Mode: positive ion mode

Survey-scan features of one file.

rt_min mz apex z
7.32 459.771 6.3e3 2
7.33 374.258 4.1e4 2
7.33 423.259 1.2e4 -
7.33 384.384 1.2e4 1
7.33 625.392 8.3e3 -
7.33 536.408 6.4e3 -
7.33 534.390 5.8e3 -
7.33 576.912 5.7e3 -
7.33 417.239 7.0e3 -
7.33 411.203 6.2e3 -
7.33 534.380 5.9e3 -
7.33 539.162 5.7e3 1
7.34 405.297 1.9e4 1
7.34 427.286 1.6e4 -
7.34 548.406 6.3e3 2
7.36 326.303 1.0e4 1
7.37 125.085 1.0e4 -
7.37 143.958 6.7e3 -
7.37 225.911 6.0e3 -
7.37 605.554 5.7e3 -
7.38 361.233 1.3e4 -
7.38 184.985 8.1e3 -
7.38 217.104 6.9e3 -
7.39 472.362 5.3e3 -
7.39 234.037 7.3e3 -
7.39 552.329 6.4e3 -
7.40 371.264 1.1e4 -
7.40 142.978 7.1e3 -
7.40 428.333 6.9e3 -
7.40 751.402 6.6e3 -
7.40 149.081 5.2e3 -
7.40 496.338 1.3e4 1
7.41 536.310 5.6e3 -
7.41 265.646 5.8e3 -
7.41 229.139 5.8e3 -
7.42 492.571 1.2e4 -
7.42 308.188 6.3e3 -
7.43 369.187 6.2e3 -
7.43 326.163 5.8e3 -
7.43 538.386 1.5e4 1
7.44 560.376 7.5e3 -
7.44 536.405 5.5e3 -
7.45 435.182 9.4e3 1
7.45 352.218 8.3e3 -
7.45 754.545 5.6e3 -
7.46 518.361 2.8e4 1
7.46 351.220 2.4e4 -
7.46 329.573 2.1e4 1
7.46 293.225 1.9e4 1
7.46 752.525 1.7e4 -
7.46 259.166 6.9e3 -
7.46 269.224 6.8e3 -
7.46 717.415 6.3e3 1
7.46 389.179 5.9e3 -
7.46 115.053 5.8e3 -
7.46 128.060 5.8e3 -
7.46 247.167 6.4e3 -
7.47 383.165 1.1e4 1
7.48 480.343 2.9e4 1
7.48 229.142 5.2e3 -
7.48 261.130 6.3e3 -
7.48 217.101 6.2e3 -
7.49 679.419 6.2e3 1
7.50 125.082 1.1e4 -
7.51 310.309 9.1e3 -
7.51 343.286 2.2e4 1
7.51 722.509 6.0e3 -
7.52 256.263 2.0e4 -
7.52 403.284 6.5e3 -
7.52 378.297 5.1e3 1
7.52 293.180 9.8e3 1
7.52 381.299 9.5e3 1
7.52 299.195 5.2e3 -
7.53 255.232 1.8e4 -
7.54 352.177 3.0e4 1
7.54 311.150 3.0e4 1
7.54 334.204 1.2e4 -
7.54 318.227 1.1e4 1
7.54 309.145 5.4e3 -
7.54 149.132 5.2e3 -
7.54 484.434 7.4e3 1
7.55 714.743 1.7e4 -
7.55 735.671 1.4e4 -
7.55 339.291 5.2e3 -
7.56 455.180 2.3e4 1
7.56 368.198 2.1e4 2
7.56 721.190 1.6e4 -
7.56 159.076 1.5e4 -
7.56 377.184 1.3e4 2
7.56 473.412 1.2e4 -
7.56 804.403 9.5e3 1
7.56 325.137 7.3e3 -
7.56 529.255 7.0e3 1
7.56 753.358 6.9e3 1
7.56 378.184 6.2e3 -
7.56 538.342 7.5e3 -
7.57 261.127 6.8e3 -
7.57 510.450 6.0e3 1
7.57 757.382 5.5e3 -
7.58 327.216 3.0e4 1
